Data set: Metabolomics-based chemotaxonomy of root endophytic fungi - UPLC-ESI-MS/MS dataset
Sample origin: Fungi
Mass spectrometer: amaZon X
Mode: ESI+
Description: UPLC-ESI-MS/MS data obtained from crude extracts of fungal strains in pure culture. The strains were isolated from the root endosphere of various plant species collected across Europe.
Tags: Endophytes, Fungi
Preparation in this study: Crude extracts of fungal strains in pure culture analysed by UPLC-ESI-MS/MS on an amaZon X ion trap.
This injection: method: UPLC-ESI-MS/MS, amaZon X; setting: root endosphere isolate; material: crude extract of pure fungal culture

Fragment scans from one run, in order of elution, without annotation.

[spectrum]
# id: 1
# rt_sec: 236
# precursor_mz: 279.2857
         m/z    rel. int.
=========================
    112.0752           19
    150.1135           19
    165.0068           24
    179.1781           23
    180.0829           55
    200.9483           39
    207.1469           37
    219.0145          100
    220.0100           17
    232.1284           20
    232.9956           21
    233.8280           19
    236.9323           19
    245.2041           33
    256.0218           19
    260.0991           63
    261.1224           39
    262.1123           25

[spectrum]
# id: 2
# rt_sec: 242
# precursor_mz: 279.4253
         m/z    rel. int.
=========================
    137.0193           28
    154.1065           23
    166.9945           23
    180.1090          100
    200.9994           36
    203.9617           24
    207.9798           27
    219.0244           91
    220.0669           22
    231.0252           19
    232.1107           36
    234.7609           21
    236.1755           62
    243.1690           19
    260.0156           36
    261.0479           97
    262.1836           32
    263.2380           22

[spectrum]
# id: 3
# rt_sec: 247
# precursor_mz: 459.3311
         m/z    rel. int.
=========================
    133.0910           71
    177.0834          100
    221.0950           52
    265.0692           38
    327.0938           44
    338.1270           80
    342.2375           35
    346.1561           35
    371.1930           80
    395.9736           31
    413.9765           73
    415.2220           68
    428.0766           31
    432.8641           32
    440.0577           69
    441.0874           70
    442.0532           89
    442.9533           34

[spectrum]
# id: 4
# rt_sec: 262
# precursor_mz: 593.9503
         m/z    rel. int.
=========================
    368.9170           24
    411.0880           31
    414.0551           58
    430.0384           30
    494.8405           36
    504.9392           26
    530.8333           25
    531.1306           31
    546.5829           41
    547.2987          100
    548.2550           49
    551.6790           25
    569.3857           31
    575.1014           96
    575.9142           35
    577.2071           72
    580.8372           26
    583.3536           27

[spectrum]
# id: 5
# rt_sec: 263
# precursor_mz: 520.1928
         m/z    rel. int.
=========================
    295.1268           13
    297.0943           14
    434.9862            9
    437.0227            9
    459.9581           11
    466.0831           14
    474.9367            8
    477.0486           12
    479.0162           11
    482.9196           10
    484.0644            9
    485.0253            8
    488.4709            8
    492.2439            9
    501.0894           23
    502.1162           30
    503.2055          100
    504.2621           33

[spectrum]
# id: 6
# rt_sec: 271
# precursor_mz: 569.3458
         m/z    rel. int.
=========================
    350.9907           28
    386.1053           33
    388.0419           83
    389.1341           35
    456.9765           36
    471.0189           54
    504.8989           37
    509.0410           51
    522.0183           30
    523.0183           46
    523.9414           56
    527.8744           31
    544.9635           28
    550.0288          100
    551.1547           37
    552.0735           70
    553.0514           35
    559.6940           32

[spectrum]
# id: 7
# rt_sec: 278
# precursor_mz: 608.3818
         m/z    rel. int.
=========================
    354.0712           10
    458.0134           10
    515.9745            8
    545.0181            8
    547.0490           13
    562.0959           10
    563.0509           15
    563.9947           11
    571.1174            9
    572.1646            8
    589.0740           34
    589.7899            9
    590.0192            9
    590.3019           11
    591.2213          100
    592.2336           20
    592.5758            8
    593.2488           10

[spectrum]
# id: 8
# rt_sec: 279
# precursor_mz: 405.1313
         m/z    rel. int.
=========================
    205.0410           37
    207.1059           27
    220.9463           35
    222.0663           18
    223.0809           81
    225.0423           20
    243.0538           40
    304.0947           49
    316.1402           25
    322.0099           19
    339.0012           19
    347.0024           21
    369.1556           36
    372.0973           24
    386.0878           64
    387.0950           74
    388.1213           63
    389.1546          100

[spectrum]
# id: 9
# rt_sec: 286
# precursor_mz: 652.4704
         m/z    rel. int.
=========================
    472.2005           15
    497.9798           13
    531.0756           18
    539.0284           17
    547.3210           16
    569.0288           13
    576.0748           15
    582.3625           13
    588.1051           17
    590.9421           13
    593.8536           12
    615.1549           12
    633.1113           24
    633.8556           18
    634.0825           23
    635.2941          100
    636.1342           45
    636.3403           17

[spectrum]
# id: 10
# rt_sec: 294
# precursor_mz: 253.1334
         m/z    rel. int.
=========================
    134.0844            7
    135.1192            7
    138.0842            7
    159.1268            7
    168.9281            7
    177.0771           28
    188.0892            7
    191.0075           16
    205.9004           12
    206.1600            7
    210.0319           11
    217.2068           10
    219.2046            9
    223.9530           10
    233.1547            9
    234.1126           23
    235.0894          100
    236.0942           19

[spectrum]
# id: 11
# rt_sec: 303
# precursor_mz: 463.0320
         m/z    rel. int.
=========================
    309.0237           17
    317.9985           44
    319.9613           23
    336.0050          100
    337.0547           18
    338.0038           18
    382.9883           23
    400.9988           17
    403.0038           31
    418.0286           46
    420.0560           36
    436.0729           69
    437.0142           33
    438.0711           34
    443.1376           28
    444.2379           31
    444.9911           21
    447.0421           18

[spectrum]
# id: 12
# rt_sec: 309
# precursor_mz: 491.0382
         m/z    rel. int.
=========================
    297.1589           19
    345.1683           17
    375.1752           43
    379.1902           41
    387.2155           19
    401.1941           24
    419.2314           87
    420.2900           19
    435.2640           18
    437.2160          100
    438.2325           38
    453.2932           23
    455.2404           51
    456.1110           26
    471.2173           60
    472.1672           42
    473.2022           96
    474.1197           37

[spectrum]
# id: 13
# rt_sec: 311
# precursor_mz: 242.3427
         m/z    rel. int.
=========================
    138.0530            6
    143.1077           23
    155.1782            6
    168.0419           43
    173.1167           15
    179.1780            5
    185.0374           15
    186.0838          100
    187.2091            8
    188.0844            9
    201.1467           10
    210.9904            7
    222.0529            6
    223.0514           44
    223.2151            9
    224.9506           13
    225.9281            6
    232.9284            8

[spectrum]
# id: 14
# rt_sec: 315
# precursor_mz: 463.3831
         m/z    rel. int.
=========================
    207.9368           24
    291.9396           15
    308.9804           19
    317.9969           56
    319.0449           14
    319.9586           41
    336.0048          100
    338.0053           48
    400.0380           22
    418.0526           30
    418.9991           19
    420.0344           25
    427.1000           14
    436.0214           80
    437.0455           20
    438.0560           51
    445.1874           36
    447.1193           18

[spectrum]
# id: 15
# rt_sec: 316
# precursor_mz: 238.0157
         m/z    rel. int.
=========================
    106.1155            4
    118.0100           15
    147.1264            7
    176.9187            4
    177.1349            9
    178.0477            8
    191.1374           11
    192.0555            7
    195.9939            5
    201.1425            3
    206.0549          100
    207.1858           12
    213.9262            6
    218.0618            8
    219.0823           25
    219.9838            4
    220.1805            4
    221.1322            9

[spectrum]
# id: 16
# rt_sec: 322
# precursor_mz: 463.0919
         m/z    rel. int.
=========================
    221.9610           25
    266.9719           18
    317.9841           42
    319.9808           19
    335.9725          100
    337.9870           32
    400.0262           19
    400.9517           18
    418.0424           49
    430.9139           28
    432.0013           24
    436.0277           89
    437.0483           23
    438.0453           43
    443.1933           22
    444.2487           24
    445.0715           30
    446.2224           32

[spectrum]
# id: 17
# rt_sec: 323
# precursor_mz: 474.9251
         m/z    rel. int.
=========================
    263.1252           26
    279.0840           34
    281.1534           21
    315.1588           28
    317.1282           39
    359.2044           30
    401.2323           89
    419.2586           94
    420.2444           28
    421.1803           30
    437.2146           75
    438.1953           23
    439.2379           54
    455.2231           92
    456.2179           37
    457.2393          100
    458.2757           28
    459.1745           24

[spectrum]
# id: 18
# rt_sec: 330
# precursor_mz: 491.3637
         m/z    rel. int.
=========================
    297.1832            4
    299.1489            3
    333.1512           11
    351.1326            5
    357.2313            3
    363.1868            5
    375.1443            7
    385.1425            4
    437.1818            8
    443.2513           13
    444.1793            4
    455.2116           27
    456.2044            7
    457.2327            3
    472.1807           11
    473.2231          100
    474.1813           27
    475.2063            5

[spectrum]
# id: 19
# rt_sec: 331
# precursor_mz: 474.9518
         m/z    rel. int.
=========================
    283.1462           15
    299.1740           10
    311.1931           11
    315.1373           11
    338.2177           10
    369.1244           19
    387.1010           14
    391.1799           11
    419.2455           15
    421.2460           16
    437.2663           36
    438.1815           18
    439.2560           32
    440.3282           12
    455.2029          100
    456.1660           35
    457.2582           58
    458.2066           31

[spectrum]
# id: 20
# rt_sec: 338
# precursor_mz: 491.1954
         m/z    rel. int.
=========================
    299.1005           13
    315.0606           21
    327.1230           11
    345.0842           11
    367.1180           11
    385.1358           13
    435.3143           11
    437.2289           17
    453.2275           35
    454.2491           18
    455.2265           45
    456.1349           15
    457.2029            9
    471.2107           72
    472.1992           53
    473.2003          100
    474.1327           45
    475.2264           19

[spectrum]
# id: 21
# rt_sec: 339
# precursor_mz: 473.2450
         m/z    rel. int.
=========================
    281.0739           12
    327.2376           10
    338.1497           11
    349.1220           10
    367.1595           18
    385.1143           15
    401.2417           10
    403.1932           12
    419.2485           17
    436.1642           12
    437.2231           41
    438.2205           13
    439.2210           11
    453.1553           13
    454.2697           33
    455.2196          100
    456.2251           33
    457.2202           24

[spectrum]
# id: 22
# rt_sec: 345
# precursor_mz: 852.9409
         m/z    rel. int.
=========================
    239.3031            5
    380.3998            6
    398.3110           15
    399.2942           19
    706.3798           70
    707.4373          100
    708.3271           29
    708.4614            9

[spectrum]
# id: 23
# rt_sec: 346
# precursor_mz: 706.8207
         m/z    rel. int.
=========================
    254.0533            6
    327.1781            5
    381.2961            4
    398.1997           33
    398.4194           24
    399.3389           49
    400.3044           13
    560.2865          100
    560.5088            7
    561.2933           63
    562.2613           16
    570.0863            6
    577.9592            4
    578.2442            6
    602.3346            4
    661.9505            4
    687.1782            6
    687.9617            5

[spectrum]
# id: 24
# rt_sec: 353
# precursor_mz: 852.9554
         m/z    rel. int.
=========================
    381.3712            7
    398.3443           45
    399.2981           22
    706.3911           66
    707.4691          100
    708.4279           57
    789.7719            5
    850.6698           41

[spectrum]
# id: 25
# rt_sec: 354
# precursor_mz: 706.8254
         m/z    rel. int.
=========================
    380.2546            4
    398.3448           48
    399.2823           29
    400.1788            4
    400.3802            5
    495.1786            6
    534.0844            4
    540.0217            4
    560.3711          100
    561.3742           38
    562.3262           15
    589.1664            6
    663.2719            8
    669.1749            7
    688.1234           10
    689.0796            8
    689.5775            4
    689.9657            4

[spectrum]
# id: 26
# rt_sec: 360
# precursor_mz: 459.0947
         m/z    rel. int.
=========================
    209.1548           14
    265.1353           36
    267.1516           26
    293.1497           36
    295.1765           16
    335.2067           24
    353.1944          100
    354.1929           26
    371.2057           70
    372.1603           19
    405.2522           22
    421.2175           29
    422.2643           15
    423.2547           69
    439.2144           54
    440.2067           21
    441.2599           79
    442.2508           25

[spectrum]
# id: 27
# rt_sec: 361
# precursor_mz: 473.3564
         m/z    rel. int.
=========================
    291.1269            9
    299.1787           11
    315.1793           12
    327.1687           12
    339.1675           11
    385.2004            8
    419.2562           25
    420.2323            9
    425.2512            8
    437.2075           61
    438.2537           16
    439.2138           17
    449.4601            8
    453.2112           10
    454.2744           25
    455.2265          100
    456.2326           37
    457.2069           19

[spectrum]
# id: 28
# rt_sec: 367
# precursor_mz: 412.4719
         m/z    rel. int.
=========================
    126.1437           17
    155.1153           16
    169.0980           14
    173.1257           35
    206.1787           16
    239.1311           17
    267.0883           41
    349.1387           12
    355.1107           12
    367.0507           13
    393.1472           27
    394.2393           43
    394.9877           18
    395.2866           14
    396.2724           34
    397.2338          100
    398.2108           20
    410.2998           20

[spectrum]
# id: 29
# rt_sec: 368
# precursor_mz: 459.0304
         m/z    rel. int.
=========================
    241.1188           17
    265.2170            5
    285.2436            8
    301.1517            7
    343.2303            6
    353.1481            9
    369.1281            5
    371.1617           10
    405.2165            8
    421.2288           22
    422.2368            8
    423.2508           29
    424.2688            8
    427.2213            5
    439.2438           52
    440.2414           17
    441.2370          100
    442.2431           22

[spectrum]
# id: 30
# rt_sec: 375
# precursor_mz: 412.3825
         m/z    rel. int.
=========================
    163.1595           15
    255.1709           15
    257.0682           19
    283.1944           19
    284.1144           27
    285.1368           16
    290.0522           19
    327.2093           12
    335.1970           12
    353.0892           13
    365.1479           23
    376.1896           16
    380.0572           13
    381.2719           12
    393.2024          100
    394.1832           82
    395.0740           32
    397.3080           30

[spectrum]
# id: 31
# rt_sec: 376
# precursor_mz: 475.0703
         m/z    rel. int.
=========================
    281.2127            5
    283.2091            5
    299.1757            5
    329.1566            6
    347.1918           25
    348.1619            6
    357.2103            5
    401.2059            6
    419.2254            9
    421.2294            7
    437.2368           18
    438.2474            7
    439.2527           29
    440.2623           10
    455.2356           53
    456.2305           21
    457.2508          100
    458.2323           24

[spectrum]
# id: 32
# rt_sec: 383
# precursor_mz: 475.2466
         m/z    rel. int.
=========================
    299.2013           10
    311.2369           13
    327.1978           12
    329.2043           34
    341.2119            8
    351.1883           37
    369.1845           37
    381.2105           24
    387.1727           53
    388.1896            8
    421.1869           18
    422.2343            8
    429.2553           26
    439.2300           73
    440.2231           21
    455.2739           16
    457.2215          100
    458.2551           24

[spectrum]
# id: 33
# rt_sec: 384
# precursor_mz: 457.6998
         m/z    rel. int.
=========================
    225.1233            9
    283.2102           12
    293.0732            8
    313.2233            9
    331.2658           13
    351.1848           18
    369.1759           22
    381.1292           10
    387.1568           12
    403.2456           12
    411.2069           10
    421.2385           43
    422.2704           16
    423.2213           18
    438.1919           20
    439.2127          100
    440.1949           24
    441.2187           39

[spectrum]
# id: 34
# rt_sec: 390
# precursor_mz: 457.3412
         m/z    rel. int.
=========================
    281.1761           15
    283.1085           13
    301.1479            8
    311.2212            9
    333.1742            8
    351.1780            8
    369.1143           11
    385.2092           15
    403.2230           18
    409.2909            7
    419.2209           15
    421.2117           29
    422.2661           13
    437.2419           50
    438.2219           21
    439.2247          100
    440.2451           25
    441.2348           11

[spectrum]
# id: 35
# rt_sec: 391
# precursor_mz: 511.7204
         m/z    rel. int.
=========================
    317.0749           18
    385.2429           15
    387.2211           14
    403.1781          100
    404.2136           20
    411.2077           17
    413.2177           18
    425.1410           20
    441.1408           25
    442.1804            8
    443.1457           83
    453.1948           11
    455.1570            8
    483.2046           29
    492.1905            9
    493.1974           19
    494.1736           20
    495.1966           27

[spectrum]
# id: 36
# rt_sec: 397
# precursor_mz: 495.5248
         m/z    rel. int.
=========================
    220.0642            7
    264.1323           10
    344.1073            7
    368.1581            8
    396.2120            9
    406.1572            7
    415.3121            8
    424.1889           24
    425.2642            6
    441.2178           25
    442.2103           18
    459.2691           64
    460.2653           28
    467.1983            7
    476.2631           16
    477.2325          100
    478.1944           33
    479.1881           18

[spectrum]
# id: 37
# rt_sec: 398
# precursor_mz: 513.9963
         m/z    rel. int.
=========================
    387.2333           17
    404.1540           12
    411.2480           22
    423.2641           12
    425.2381           10
    443.1719           45
    444.1329           10
    458.1859           15
    460.2158           15
    465.2529           10
    476.2061           33
    477.1520           14
    478.1806           30
    483.2421           32
    494.1875           41
    495.1898           65
    496.2169          100
    497.2203           47

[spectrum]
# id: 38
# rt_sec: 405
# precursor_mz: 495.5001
         m/z    rel. int.
=========================
    348.1877           17
    349.1677           19
    350.1740           11
    394.1601           17
    409.1726           15
    422.2661           12
    424.2291           18
    427.1344           12
    434.2227           13
    440.2325           12
    442.1424           12
    458.1861           22
    459.1866           42
    460.2098           35
    476.2147           83
    477.2306           93
    478.2098          100
    479.2316           21

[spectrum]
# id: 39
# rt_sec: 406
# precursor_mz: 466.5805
         m/z    rel. int.
=========================
    254.1574            6
    284.1569            6
    366.1662            6
    378.2329            8
    382.2281           11
    394.1612            5
    400.2625            8
    404.2065            7
    412.2037           15
    413.1671            6
    418.2319            7
    430.1990           42
    431.2132           14
    432.2218            5
    447.2271           11
    448.2087          100
    449.1980           30
    450.2426           12

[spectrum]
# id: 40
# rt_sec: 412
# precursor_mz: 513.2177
         m/z    rel. int.
=========================
    317.1415           19
    318.0942            4
    329.1667            9
    387.1735          100
    388.1581           24
    389.1685            6
    396.2450            3
    403.2219           14
    404.1594            5
    443.1534           13
    455.1987           12
    456.1666            4
    476.2413           10
    477.2034            6
    478.2213            8
    494.1719           14
    495.2237           13
    496.2537           17

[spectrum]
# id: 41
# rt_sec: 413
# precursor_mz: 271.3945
         m/z    rel. int.
=========================
    109.0833            9
    126.1022           13
    127.0215           20
    142.9595            9
    163.1155            7
    168.9907           29
    191.0218            9
    203.0839            7
    209.0701           29
    211.1201           24
    215.0218           20
    230.0550            7
    239.0026          100
    239.9394           22
    248.8203           29
    251.2195           17
    253.1389           33
    254.1910           32

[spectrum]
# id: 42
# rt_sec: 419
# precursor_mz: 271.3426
         m/z    rel. int.
=========================
    105.0841            9
    158.1528            9
    161.0530           17
    186.2322           31
    204.9279            9
    212.2093            7
    215.1461            5
    225.0225           15
    239.1037          100
    241.0522            9
    243.2438            7
    252.3087           18
    252.9279            5
    254.0215           11
    255.0216            9

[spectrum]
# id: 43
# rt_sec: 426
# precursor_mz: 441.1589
         m/z    rel. int.
=========================
    265.1532           43
    267.1570           93
    281.1423           16
    285.1110           13
    293.1646           54
    295.1561           21
    335.1493           30
    347.2301           19
    353.1507           47
    354.1762           14
    365.2393           15
    387.2299           18
    405.2466           71
    406.2433           21
    421.2316           37
    422.2554           14
    423.2759          100
    424.2513           31

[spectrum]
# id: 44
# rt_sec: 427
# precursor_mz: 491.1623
         m/z    rel. int.
=========================
    311.1323            4
    326.1481            2
    329.1277            4
    345.0985            3
    346.1599            3
    347.1687          100
    348.1827           24
    365.1828           22
    381.1305            9
    382.0575            3
    439.1442            3
    455.1755            6
    456.2104            4
    471.2218            6
    472.2188           14
    473.2454           23
    474.2424            6
    475.2624            4

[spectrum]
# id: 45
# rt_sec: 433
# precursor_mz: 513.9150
         m/z    rel. int.
=========================
    387.1819            9
    388.2034            2
    396.1445            1
    428.1946            1
    442.1720            3
    455.2372            1
    460.2083           12
    461.2181            4
    476.2166            2
    478.2594           24
    479.2100           12
    494.2417            2
    495.3262            3
    496.2087          100
    497.2029           24

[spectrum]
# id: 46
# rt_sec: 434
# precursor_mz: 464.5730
         m/z    rel. int.
=========================
    264.1014            8
    280.0984            5
    356.2175            5
    374.2125            7
    384.2531            5
    392.2026           47
    393.1842            6
    401.2434            5
    410.1956           15
    412.1887            6
    420.2009            6
    428.2460           27
    429.2366            8
    430.2098           14
    445.2391           13
    446.2314          100
    447.2169           27
    448.1963           56

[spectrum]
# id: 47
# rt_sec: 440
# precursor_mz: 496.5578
         m/z    rel. int.
=========================
    240.1794            7
    252.0901           11
    358.1977           29
    359.2126           16
    376.2468           48
    377.2054           14
    394.2105           49
    395.2047           14
    396.2302            8
    424.1926           11
    442.1999           48
    443.2440           14
    460.1951           90
    461.1839           23
    462.1863           17
    478.2076          100
    479.2176           41
    480.1986           33

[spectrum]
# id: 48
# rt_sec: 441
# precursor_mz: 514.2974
         m/z    rel. int.
=========================
    374.2918            6
    387.1868           22
    388.1737            9
    392.2188            7
    410.2159            9
    416.2552           23
    424.2145            7
    459.2197            5
    460.2242           13
    461.1868            6
    477.2025            9
    478.1828           54
    479.2442           15
    494.1997            9
    495.2480           21
    496.2048          100
    497.1792           28
    498.2538            7

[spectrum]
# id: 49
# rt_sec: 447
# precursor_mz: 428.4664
         m/z    rel. int.
=========================
    221.1118            2
    244.1261            2
    298.1384           12
    331.2475            2
    346.1484            1
    347.1890            1
    356.1935            3
    364.2126            2
    374.2362           24
    375.2170            6
    392.1986           78
    393.1741           27
    394.2333            3
    409.0934            1
    410.2012          100
    410.7153            1
    411.1835           25
    412.1806            5

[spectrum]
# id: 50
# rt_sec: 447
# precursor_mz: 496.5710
         m/z    rel. int.
=========================
    240.1013           24
    317.0825           18
    318.1022            5
    329.1626            7
    376.2605            5
    387.1994          100
    388.2247           21
    425.1143           10
    426.2201            6
    437.2151            8
    442.2242           13
    443.1661            5
    460.2158           23
    461.2299            6
    462.2175           26
    478.2064           58
    479.2060           18
    480.2213           19

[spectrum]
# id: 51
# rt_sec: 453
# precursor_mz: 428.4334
         m/z    rel. int.
=========================
    244.1370            2
    253.1329            2
    298.1037           13
    316.1351            2
    346.1599            2
    349.2144            1
    356.1674            3
    364.2558            2
    374.1563           18
    375.2433            5
    381.2845            2
    391.2469            5
    392.1955           69
    393.1951           18
    400.2088            1
    409.2826           18
    410.1837          100
    411.1953           21

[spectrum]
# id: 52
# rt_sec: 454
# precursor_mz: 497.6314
         m/z    rel. int.
=========================
    294.1159            2
    358.1628            3
    376.2356            6
    394.2195            7
    426.2115            6
    427.2296            4
    442.2130            8
    443.2706            3
    444.2780           16
    445.2292            6
    460.2400           15
    461.2168            5
    462.2410           61
    463.2517           18
    478.2357           38
    479.2429           11
    480.2361          100
    481.2153           32

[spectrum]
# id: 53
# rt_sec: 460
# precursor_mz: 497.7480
         m/z    rel. int.
=========================
    240.1897           11
    241.2425            4
    358.2121            9
    376.1758            5
    388.1843            8
    394.2415           11
    426.2675            6
    442.3043            8
    444.2619           18
    445.2270            7
    460.2271           22
    461.2511            8
    462.2535           58
    463.2676           19
    478.2083           42
    479.2161           15
    480.2180          100
    481.2351           30

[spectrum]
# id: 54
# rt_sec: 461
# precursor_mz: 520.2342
         m/z    rel. int.
=========================
    238.0277           47
    239.0543            7
    305.1358            9
    348.0952            7
    355.0491            5
    358.2653            4
    410.0733            5
    458.3658            5
    459.2024           10
    474.2099            5
    475.3296            5
    484.2502           11
    485.2591           10
    500.3822            9
    501.3562           10
    502.2097          100
    503.1587           31
    504.2365            5

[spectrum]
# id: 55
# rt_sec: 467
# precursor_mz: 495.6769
         m/z    rel. int.
=========================
    240.1449            6
    241.0551            1
    387.1778          100
    388.1758           26
    389.1516            4
    395.2026            1
    440.1841            2
    442.2325            2
    458.3049            1
    460.2415            5
    461.2886            1
    476.2131            3
    477.1041            1
    478.1635           14
    478.9595            1
    479.1863            4

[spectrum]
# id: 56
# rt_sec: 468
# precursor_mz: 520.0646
         m/z    rel. int.
=========================
    238.0562            6
    344.2032            8
    347.1726           44
    348.1902           11
    409.1684            8
    440.2587            4
    457.1711            6
    472.2988            5
    473.2605           18
    474.1930           10
    482.1942            7
    483.1602            6
    484.1755            5
    500.2124           77
    501.2358           26
    502.2070          100
    503.1905           34
    504.1296            6

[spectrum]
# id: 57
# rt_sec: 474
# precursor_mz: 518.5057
         m/z    rel. int.
=========================
    238.0601           62
    238.9861            5
    303.2014            5
    371.1721           10
    399.1595            4
    409.1095            8
    426.2605            7
    427.2351            5
    444.2116            4
    455.2096            4
    474.2081            4
    482.2225           20
    483.1531            6
    484.1628            6
    499.2487            4
    500.1968          100
    501.1991           35
    502.1673           24

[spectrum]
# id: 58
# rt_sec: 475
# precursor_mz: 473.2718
         m/z    rel. int.
=========================
    295.1487            4
    311.1765            5
    315.2047            5
    347.1794          100
    348.1952           20
    357.2293            5
    371.2373            5
    425.2411            9
    435.3208            9
    436.2728            8
    437.2879           15
    438.2867            6
    442.2479            5
    453.2605           26
    454.2736           35
    455.2498           45
    456.2107           16
    457.3427            4

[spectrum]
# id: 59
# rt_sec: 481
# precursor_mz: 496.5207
         m/z    rel. int.
=========================
    264.1620           11
    346.2154           22
    376.2445           11
    387.1767           11
    398.2531           15
    406.2072           11
    424.2349           48
    425.2127           13
    426.2390           18
    442.2101           60
    443.2350           28
    444.2133           13
    460.2372          100
    461.2379           34
    462.2083           69
    478.2025           97
    479.1996           40
    480.2229           39

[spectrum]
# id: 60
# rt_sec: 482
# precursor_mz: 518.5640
         m/z    rel. int.
=========================
    238.0376            6
    391.1559            6
    393.1404           23
    409.1623           52
    410.1930           15
    411.1896           67
    416.1856           31
    417.2353            9
    456.2353            6
    472.0812           11
    474.3072           11
    482.1613           10
    484.2156           30
    487.2814           10
    499.3179            6
    500.1907           73
    501.1963           31
    502.1829          100

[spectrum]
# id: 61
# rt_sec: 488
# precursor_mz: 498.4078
         m/z    rel. int.
=========================
    342.1688            1
    398.2190            2
    400.2694            3
    408.1758            7
    409.2515            4
    419.1778            1
    426.2530           13
    427.2153            6
    444.2501           20
    445.2279            9
    452.2444            2
    462.2343          100
    463.2378           32
    464.2552            5
    480.2328           46
    480.7750            1
    481.2080           13
    482.2055            1

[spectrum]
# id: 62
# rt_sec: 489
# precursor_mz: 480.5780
         m/z    rel. int.
=========================
    252.0166            3
    294.1799            3
    390.2191            3
    400.3028            4
    408.1771            9
    409.2193            3
    410.1896            4
    416.3102            3
    418.1811            3
    426.2323           19
    427.2087            8
    428.2076            5
    444.2315           44
    445.2077           16
    461.2021            4
    462.2234          100
    463.2219           32
    464.2225            6

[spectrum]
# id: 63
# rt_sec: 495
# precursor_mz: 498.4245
         m/z    rel. int.
=========================
    268.0457            2
    398.2601            4
    408.2051           12
    409.2569            6
    416.2007            2
    425.1339            2
    426.2252           15
    427.2320            4
    444.2206           30
    445.2327           12
    461.2105            3
    462.2256          100
    463.2359           26
    464.2200            4
    479.0993            2
    480.2374           51
    481.2353           12
    482.1946            3

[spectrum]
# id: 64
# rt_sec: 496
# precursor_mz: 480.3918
         m/z    rel. int.
=========================
    240.0947            3
    280.2015            4
    345.0910            3
    398.2021            5
    400.1811            3
    408.2357            8
    416.2309            5
    419.2702            4
    426.2389           14
    427.1986            8
    428.1643            3
    443.1894            4
    444.2390           47
    445.2548           16
    461.2505            8
    462.2318          100
    463.2575           42
    464.2291           18

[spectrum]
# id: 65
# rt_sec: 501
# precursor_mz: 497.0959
         m/z    rel. int.
=========================
    264.1449            4
    346.2078           11
    396.2239            5
    398.2400            7
    406.2141            4
    414.2449            6
    416.2440            7
    424.1877           30
    425.2899           13
    442.2173           46
    443.2098           19
    444.2532            4
    460.2126          100
    461.2082           29
    462.2218           12
    478.2166           47
    479.1842           14
    480.2546            6

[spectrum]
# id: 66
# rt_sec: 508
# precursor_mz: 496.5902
         m/z    rel. int.
=========================
    346.2219           11
    362.2054            6
    398.2305            6
    406.1859            4
    415.1304            4
    416.2017           21
    424.2059           37
    425.1937           13
    426.2169           10
    442.2426           65
    443.1983           16
    444.2288           18
    460.2180          100
    461.2059           35
    462.2221           25
    478.1940           69
    479.1982           17
    480.2177           13

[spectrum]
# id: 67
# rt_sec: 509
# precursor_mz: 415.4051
         m/z    rel. int.
=========================
    117.1079            4
    119.1109          100
    120.0891            8
    127.0814            9
    133.0849           13
    144.9607            2
    151.0912            3
    187.1713            2
    199.0412            2
    246.8062            3
    247.0460            7
    259.0192            6
    277.0284           13
    279.0517            9
    295.0738           36
    296.1327            4
    397.1497           15
    398.1606            3

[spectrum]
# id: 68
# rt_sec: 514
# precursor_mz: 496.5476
         m/z    rel. int.
=========================
    264.1917           10
    294.1850            8
    346.2074           25
    347.2181            6
    364.1995            6
    398.2088           12
    406.1561            9
    414.2484           13
    416.2831            8
    424.2184           56
    425.2571           19
    442.2354           62
    443.2337           30
    460.2162          100
    461.2251           39
    462.2758            6
    478.2062           75
    479.1782           21

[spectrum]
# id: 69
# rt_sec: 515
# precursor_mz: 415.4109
         m/z    rel. int.
=========================
    115.0752            2
    117.1580            3
    119.1185          100
    120.1376           10
    127.0791           11
    133.1485           14
    151.0887            4
    216.8829            2
    217.0891            2
    247.0752            4
    259.0547            4
    277.1069           16
    277.9914            3
    279.0969            6
    295.0637           41
    296.1414            4
    397.1340           28
    398.1440            4

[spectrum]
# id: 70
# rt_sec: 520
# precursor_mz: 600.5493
         m/z    rel. int.
=========================
    279.1017            5
    297.1937            4
    298.1097           28
    299.0800            5
    316.1019            9
    411.2993            4
    429.2234           10
    457.1820            3
    486.2171          100
    487.2139           31
    488.2799            7
    514.1671           10
    515.1794            3
    543.2545           21
    544.2416            9
    581.1943            7
    582.2507            7
    583.2581            3

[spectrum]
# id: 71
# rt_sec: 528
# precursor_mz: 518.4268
         m/z    rel. int.
=========================
    391.1412           10
    409.1674           96
    410.1765           25
    411.1661           12
    457.3017           10
    458.1352           13
    468.1717           13
    471.0679           23
    473.0589           14
    482.1400           12
    483.2074           10
    485.1432           14
    486.2112           20
    487.1289           12
    499.2000           31
    500.1874          100
    501.1998           60
    502.1932           22

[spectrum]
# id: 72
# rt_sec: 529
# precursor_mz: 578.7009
         m/z    rel. int.
=========================
    175.0185            7
    178.9836           16
    192.0865           10
    210.9540           21
    239.0278            9
    248.0344           10
    276.1289          100
    277.1307           13
    305.0911            7
    486.2149            6
    494.9493           16
    541.1738            7
    542.1877            6
    559.1835           21
    560.2082           16
    561.1675           18
    562.1924            8
    563.0540            6

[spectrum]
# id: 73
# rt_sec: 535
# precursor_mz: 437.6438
         m/z    rel. int.
=========================
    259.0927            6
    267.2357            5
    281.1246            4
    283.1213           11
    303.0779          100
    304.1203           17
    305.1168            5
    376.1521            5
    391.2193           12
    393.2440            9
    400.1547            6
    401.3248            7
    407.1697            5
    410.2605            8
    418.2744           11
    419.2646           38
    420.2321           19
    421.2522           18

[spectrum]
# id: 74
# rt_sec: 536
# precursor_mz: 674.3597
         m/z    rel. int.
=========================
    264.1102           62
    356.1967           12
    374.2104           31
    376.1795           13
    392.2314           22
    537.2493           18
    538.2457           19
    555.2676           64
    556.2576           31
    602.2013           13
    620.2211           45
    621.2364           18
    638.2100           63
    639.2148           30
    654.2245           22
    655.2559           74
    656.2536          100
    657.2416           33
